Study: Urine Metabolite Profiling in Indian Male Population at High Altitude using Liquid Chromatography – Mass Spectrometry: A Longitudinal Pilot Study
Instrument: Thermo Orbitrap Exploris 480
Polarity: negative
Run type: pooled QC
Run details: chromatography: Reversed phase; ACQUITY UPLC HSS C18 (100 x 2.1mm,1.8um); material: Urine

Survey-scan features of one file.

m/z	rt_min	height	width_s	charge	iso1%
559.125	3.82	2.3e6	5	-	-
126.031	3.83	1.3e7	9	1	8
188.981	3.85	3.7e6	6	-	-
475.156	3.85	3.5e6	4	-	-
229.976	3.85	3.3e6	14	-	-
445.097	3.85	2.9e6	6	-	-
471.997	3.85	2.5e6	9	-	-
275.113	3.85	2.4e6	7	-	-
187.061	3.85	2.2e6	13	-	-
372.092	3.87	3.1e6	5	-	-
708.143	3.87	2.9e6	5	-	-
139.040	3.87	2.3e6	11	-	-
109.029	3.88	1.4e7	12	1	9
477.123	3.88	7.2e6	5	1	23
313.056	3.88	6.7e6	8	1	17
313.092	3.88	4.9e6	6	1	22
188.981	3.88	3.6e6	10	-	-
231.087	3.88	3.6e6	7	-	-
447.047	3.88	2.5e6	5	-	-
389.098	3.90	1.3e7	5	1	21
190.990	3.90	5.2e6	16	-	-
189.985	3.90	4.1e6	16	-	-
411.080	3.90	4.1e6	6	-	-
550.141	3.90	4.0e6	6	-	-
355.088	3.90	3.6e6	9	-	-
252.098	3.90	3.1e6	6	-	-
508.108	3.90	3.1e6	6	1	27
587.117	3.92	1.0e7	5	1	24
188.980	3.92	3.7e6	10	-	-
483.197	3.92	3.4e6	7	-	-
210.040	3.92	2.2e6	5	-	-
576.101	3.93	3.9e6	5	1	27
151.061	3.93	3.5e6	35	-	-
546.091	3.93	2.8e6	5	-	-
670.161	3.93	2.5e6	4	-	-
573.132	3.93	2.4e6	5	-	-
735.184	3.93	2.3e6	4	-	-
227.103	3.95	1.4e7	3	1	17
602.218	3.95	7.6e6	5	-	-
454.064	3.95	3.9e6	5	-	-
276.090	3.95	3.1e6	5	-	-
645.249	3.95	3.0e6	5	1	21
230.996	3.96	6.1e6	9	-	-
642.250	3.96	4.0e6	4	-	-
236.092	3.96	2.6e6	6	-	-
245.113	3.98	1.5e7	8	1	12
327.071	3.98	9.5e6	6	1	15
154.014	3.98	3.0e6	8	-	-
404.028	3.98	2.3e6	10	-	-
659.265	4.00	3.3e6	4	-	-
246.097	4.00	3.0e6	6	-	-
266.070	4.00	2.9e6	9	-	-
730.218	4.00	2.2e6	5	-	-
315.071	4.01	1.2e7	6	1	13
293.033	4.01	6.9e6	6	-	-
236.078	4.01	6.6e6	4	-	-
137.024	4.01	5.7e6	4	1	9
619.234	4.01	5.4e6	4	1	34
333.082	4.01	5.3e6	8	1	13
125.024	4.01	4.6e6	9	-	-
747.233	4.01	4.5e6	3	-	-
259.075	4.01	4.1e6	6	-	-
239.996	4.01	4.1e6	6	-	-
374.156	4.01	3.6e6	6	-	-
604.132	4.01	3.2e6	4	-	-
162.023	4.01	2.8e6	13	-	-
471.080	4.01	2.6e6	4	-	-
308.077	4.03	1.0e7	7	1	16
531.223	4.03	8.1e6	5	-	-
677.191	4.03	5.9e6	4	1	31
549.192	4.03	3.6e6	6	1	30
206.045	4.03	3.1e6	5	-	-
294.064	4.05	9.4e6	4	-	-
211.083	4.05	8.6e6	3	-	-
318.028	4.05	8.1e6	7	1	13
607.150	4.05	6.8e6	4	1	27
370.113	4.05	5.5e6	5	-	-
1153.437	4.05	4.5e6	4	1	55
176.986	4.05	3.6e6	11	-	-
157.050	4.05	2.8e6	17	-	-
291.108	4.05	2.3e6	5	-	-
435.139	4.06	4.6e6	5	1	40
380.120	4.06	3.8e6	4	-	-
395.028	4.06	3.0e6	6	-	-
329.087	4.06	2.6e6	5	-	-
258.007	4.08	1.6e7	4	-	-
158.082	4.08	6.9e6	3	-	-
588.101	4.08	5.3e6	5	1	28
264.090	4.08	4.6e6	7	-	-
273.097	4.08	3.1e6	7	-	-
243.123	4.08	2.9e6	4	-	-
351.128	4.08	2.6e6	6	-	-
733.218	4.08	2.3e6	5	-	-
419.154	4.10	1.6e7	8	1	18
455.049	4.10	1.1e7	6	1	16
575.070	4.10	9.7e6	6	1	21
272.103	4.10	5.2e6	5	-	-
187.061	4.10	4.5e6	3	-	-
777.244	4.10	4.1e6	4	1	42
630.192	4.10	4.1e6	4	-	-
